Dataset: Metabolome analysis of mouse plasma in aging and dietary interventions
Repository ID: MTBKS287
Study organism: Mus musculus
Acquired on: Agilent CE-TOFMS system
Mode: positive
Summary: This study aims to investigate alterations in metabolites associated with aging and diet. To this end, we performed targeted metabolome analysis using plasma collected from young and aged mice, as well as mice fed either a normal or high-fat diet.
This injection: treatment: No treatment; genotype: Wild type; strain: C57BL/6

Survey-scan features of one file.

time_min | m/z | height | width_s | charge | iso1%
24.78 | 64.984 | 2.6e3 | 5 | - | -
24.79 | 55.037 | 9.9e3 | 7 | - | -
24.80 | 65.842 | 1.2e4 | 5 | - | -
24.84 | 66.837 | 3.6e3 | 5 | - | -
24.86 | 65.930 | 9.6e3 | 5 | - | -
24.86 | 83.149 | 2.6e3 | 31 | - | -
24.87 | 65.996 | 8.7e3 | 4 | - | -
24.87 | 64.018 | 2.8e3 | 17 | - | -
24.88 | 182.032 | 3.0e3 | 12 | - | -
24.88 | 183.215 | 2.3e3 | 4 | - | -
24.91 | 101.013 | 2.4e3 | 13 | - | -
24.93 | 65.827 | 1.2e4 | 4 | - | -
24.94 | 66.705 | 4.1e3 | 5 | - | -
24.94 | 87.081 | 2.8e3 | 26 | - | -
24.95 | 51.106 | 2.3e3 | 37 | - | -
24.96 | 93.050 | 3.4e3 | 5 | - | -
24.97 | 116.986 | 4.3e3 | 5 | - | -
24.99 | 66.568 | 4.7e3 | 8 | - | -
25.00 | 67.464 | 2.3e3 | 4 | - | -
25.01 | 93.092 | 5.6e3 | 1523 | - | -
25.01 | 68.021 | 4.1e3 | 9 | - | -
25.01 | 107.069 | 3.6e3 | 8 | - | -
25.01 | 101.009 | 2.5e3 | 18 | - | -
25.03 | 64.909 | 2.2e3 | 5 | - | -
25.04 | 64.975 | 2.5e3 | 4 | - | -
25.05 | 55.037 | 1.0e4 | 5 | - | -
25.05 | 487.365 | 3.1e3 | 31 | - | -
25.05 | 182.037 | 2.7e3 | 5 | - | -
25.06 | 67.021 | 3.2e3 | 8 | - | -
25.08 | 66.474 | 5.3e3 | 4 | - | -
25.09 | 68.023 | 4.0e3 | 10 | - | -
25.09 | 97.216 | 2.2e3 | 4 | - | -
25.10 | 66.024 | 8.8e3 | 5 | - | -
25.10 | 66.700 | 4.1e3 | 9 | - | -
25.10 | 413.330 | 3.3e3 | 15 | 1 | 37
25.11 | 66.427 | 5.9e3 | 8 | - | -
25.11 | 297.245 | 3.0e3 | 61 | - | -
25.11 | 385.290 | 2.6e3 | 42 | - | -
25.13 | 87.084 | 2.4e3 | 7 | - | -
25.14 | 68.075 | 2.6e3 | 5 | - | -
25.14 | 183.215 | 2.4e3 | 19 | - | -
25.15 | 65.944 | 9.3e3 | 7 | - | -
25.15 | 413.323 | 3.3e3 | 7 | - | -
25.15 | 201.111 | 2.2e3 | 11 | - | -
25.17 | 66.832 | 3.7e3 | 8 | - | -
25.18 | 66.573 | 4.8e3 | 7 | - | -
25.18 | 297.238 | 2.6e3 | 4 | - | -
25.19 | 66.530 | 4.9e3 | 4 | - | -
25.20 | 97.171 | 5.3e3 | 78 | - | -
25.20 | 413.329 | 3.5e3 | 5 | 1 | 27
25.20 | 66.955 | 3.3e3 | 3 | - | -
25.21 | 65.967 | 9.3e3 | 7 | - | -
25.21 | 67.512 | 2.3e3 | 5 | - | -
25.23 | 162.995 | 4.2e3 | 37 | - | -
25.23 | 67.200 | 3.1e3 | 10 | - | -
25.23 | 165.008 | 2.6e3 | 22 | - | -
25.25 | 66.253 | 8.1e3 | 7 | - | -
25.30 | 487.357 | 2.8e3 | 25 | - | -
25.30 | 87.077 | 2.3e3 | 5 | - | -
25.31 | 107.072 | 3.8e3 | 33 | - | -
25.31 | 101.013 | 2.4e3 | 20 | - | -
25.33 | 311.260 | 4.2e3 | 11 | - | -
25.33 | 67.219 | 2.8e3 | 7 | - | -
25.33 | 67.238 | 2.8e3 | 5 | - | -
25.34 | 67.025 | 3.3e3 | 6 | - | -
25.35 | 355.280 | 5.7e3 | 18 | - | -
25.37 | 55.037 | 1.0e4 | 13 | - | -
25.37 | 66.568 | 4.6e3 | 6 | - | -
25.37 | 66.596 | 4.5e3 | 4 | - | -
25.37 | 413.330 | 3.1e3 | 8 | - | -
25.37 | 67.313 | 2.6e3 | 5 | - | -
25.38 | 66.206 | 9.2e3 | 6 | - | -
25.39 | 68.020 | 4.1e3 | 13 | - | -
25.40 | 66.024 | 8.9e3 | 11 | - | -
25.40 | 66.230 | 8.4e3 | 3 | - | -
25.40 | 182.032 | 3.0e3 | 19 | - | -
25.41 | 125.039 | 2.9e3 | 131 | - | -
25.41 | 165.008 | 2.5e3 | 7 | - | -
25.45 | 65.967 | 8.8e3 | 6 | - | -
25.45 | 83.149 | 2.7e3 | 14 | - | -
25.46 | 311.254 | 4.2e3 | 5 | - | -
25.46 | 66.888 | 3.3e3 | 5 | - | -
25.47 | 66.028 | 8.6e3 | 7 | - | -
25.47 | 161.059 | 4.0e3 | 1032 | - | -
25.47 | 67.167 | 3.4e3 | 7 | - | -
25.50 | 355.280 | 6.2e3 | 15 | - | -
25.50 | 429.318 | 2.2e3 | 151 | - | -
25.51 | 67.474 | 2.3e3 | 5 | - | -
25.53 | 162.995 | 3.8e3 | 10 | - | -
25.54 | 116.996 | 5.8e3 | 55 | - | -
25.54 | 165.008 | 2.9e3 | 4 | - | -
25.55 | 65.855 | 1.1e4 | 9 | - | -
25.55 | 66.375 | 6.2e3 | 6 | - | -
25.55 | 66.531 | 5.0e3 | 8 | - | -
25.55 | 101.009 | 2.6e3 | 28 | - | -
25.55 | 201.112 | 2.3e3 | 14 | - | -
25.56 | 66.286 | 7.0e3 | 6 | - | -
25.56 | 66.324 | 6.6e3 | 6 | - | -
25.57 | 162.990 | 3.7e3 | 9 | - | -
25.58 | 165.015 | 2.8e3 | 11 | - | -
25.60 | 64.923 | 2.3e3 | 9 | - | -
25.61 | 93.051 | 3.8e3 | 24 | - | -
25.63 | 183.215 | 2.2e3 | 6 | - | -
25.64 | 68.018 | 4.1e3 | 8 | - | -
25.64 | 107.069 | 3.4e3 | 4 | - | -
25.65 | 87.081 | 2.6e3 | 43 | - | -
25.67 | 219.060 | 3.4e3 | 5 | - | -
25.67 | 267.234 | 2.3e3 | 33 | - | -
25.68 | 311.254 | 4.7e3 | 13 | - | -
25.70 | 64.016 | 2.8e3 | 7 | - | -
25.70 | 67.351 | 2.5e3 | 9 | - | -
25.71 | 64.980 | 2.8e3 | 9 | - | -
25.71 | 122.059 | 2.7e3 | 17 | - | -
25.73 | 66.230 | 7.9e3 | 5 | - | -
25.73 | 487.365 | 3.0e3 | 13 | - | -
25.74 | 413.323 | 3.5e3 | 46 | - | -
25.74 | 64.997 | 2.7e3 | 6 | - | -
25.75 | 55.037 | 1.1e4 | 17 | - | -
25.75 | 68.072 | 2.8e3 | 7 | - | -
25.75 | 183.215 | 2.2e3 | 17 | - | -
25.76 | 93.050 | 3.8e3 | 8 | - | -
25.76 | 64.020 | 2.9e3 | 58 | - | -
25.77 | 66.799 | 3.9e3 | 7 | - | -
25.77 | 125.039 | 2.6e3 | 7 | - | -
25.78 | 165.008 | 2.8e3 | 11 | - | -
25.79 | 182.038 | 2.8e3 | 9 | - | -
25.80 | 65.902 | 1.1e4 | 9 | - | -
25.80 | 129.029 | 9.6e3 | 8 | - | -
25.81 | 162.995 | 3.6e3 | 5 | - | -
25.81 | 267.228 | 2.5e3 | 10 | - | -
25.83 | 182.032 | 3.1e3 | 13 | - | -
25.84 | 66.484 | 5.5e3 | 7 | - | -
25.84 | 68.022 | 4.2e3 | 11 | - | -
25.84 | 107.072 | 3.8e3 | 17 | - | -
25.84 | 203.078 | 2.9e3 | 199 | - | -
25.85 | 87.084 | 2.4e3 | 6 | - | -
25.86 | 135.024 | 3.4e3 | 7 | - | -
25.87 | 162.990 | 4.4e3 | 15 | - | -
25.87 | 135.028 | 3.9e3 | 207 | - | -
25.87 | 84.962 | 3.2e3 | 41 | - | -
25.88 | 68.019 | 4.2e3 | 33 | - | -
25.88 | 67.181 | 3.2e3 | 3 | - | -
25.88 | 201.111 | 2.8e3 | 17 | - | -
25.89 | 487.358 | 3.4e3 | 21 | - | -
25.89 | 165.015 | 2.5e3 | 11 | - | -
25.91 | 153.031 | 7.3e3 | 6 | - | -
25.93 | 66.385 | 5.9e3 | 7 | - | -
25.93 | 413.330 | 3.6e3 | 5 | - | -
25.94 | 311.260 | 3.6e3 | 5 | - | -
25.96 | 311.254 | 4.4e3 | 5 | - | -
25.97 | 223.102 | 2.2e3 | 16 | - | -
25.99 | 66.230 | 7.8e3 | 5 | - | -
25.99 | 66.559 | 4.8e3 | 14 | - | -
26.00 | 64.821 | 2.3e3 | 6 | - | -
26.01 | 93.050 | 3.7e3 | 10 | - | -
26.01 | 107.072 | 3.5e3 | 5 | - | -
26.01 | 267.234 | 2.3e3 | 55 | - | -
26.06 | 68.071 | 2.7e3 | 6 | - | -
26.06 | 267.228 | 2.4e3 | 9 | - | -
26.07 | 107.069 | 3.5e3 | 14 | - | -
26.07 | 385.290 | 2.4e3 | 22 | - | -
26.07 | 67.484 | 2.3e3 | 4 | - | -
26.08 | 66.818 | 3.5e3 | 6 | - | -
26.09 | 51.105 | 2.3e3 | 31 | - | -
26.11 | 487.365 | 2.7e3 | 5 | - | -
26.13 | 66.803 | 3.6e3 | 5 | - | -
26.13 | 93.053 | 3.4e3 | 7 | - | -
26.14 | 67.393 | 2.5e3 | 5 | - | -
26.16 | 66.436 | 5.6e3 | 6 | - | -
26.16 | 67.417 | 2.5e3 | 7 | - | -
26.17 | 66.394 | 6.0e3 | 7 | - | -
26.17 | 162.995 | 3.8e3 | 29 | - | -
26.17 | 66.766 | 3.7e3 | 7 | - | -
26.17 | 87.077 | 2.3e3 | 9 | - | -
26.19 | 66.418 | 5.7e3 | 5 | - | -
26.20 | 311.254 | 4.5e3 | 5 | - | -
26.20 | 83.149 | 2.5e3 | 21 | - | -
26.21 | 165.008 | 2.6e3 | 25 | - | -
26.23 | 67.270 | 2.7e3 | 6 | - | -
26.24 | 68.024 | 3.8e3 | 7 | - | -
26.25 | 101.013 | 2.4e3 | 10 | - | -
26.26 | 66.794 | 3.7e3 | 5 | - | -
26.28 | 67.304 | 2.7e3 | 5 | - | -
26.29 | 107.072 | 3.5e3 | 29 | - | -
26.30 | 137.032 | 2.5e3 | 161 | - | -
26.31 | 66.253 | 7.6e3 | 10 | - | -
26.33 | 93.049 | 3.4e3 | 9 | - | -
26.33 | 413.322 | 3.4e3 | 3 | - | -
26.33 | 385.290 | 2.2e3 | 8 | - | -
26.34 | 66.747 | 3.8e3 | 5 | - | -
26.34 | 67.446 | 2.4e3 | 7 | - | -
26.34 | 201.111 | 2.2e3 | 8 | - | -
26.35 | 101.009 | 2.4e3 | 11 | - | -
26.38 | 311.260 | 4.2e3 | 6 | - | -
26.39 | 487.358 | 2.8e3 | 27 | - | -
26.39 | 67.313 | 2.6e3 | 9 | - | -
26.39 | 64.852 | 2.4e3 | 5 | - | -
26.40 | 162.990 | 3.7e3 | 8 | - | -
26.40 | 64.018 | 2.9e3 | 58 | - | -
26.41 | 182.037 | 2.8e3 | 13 | - | -
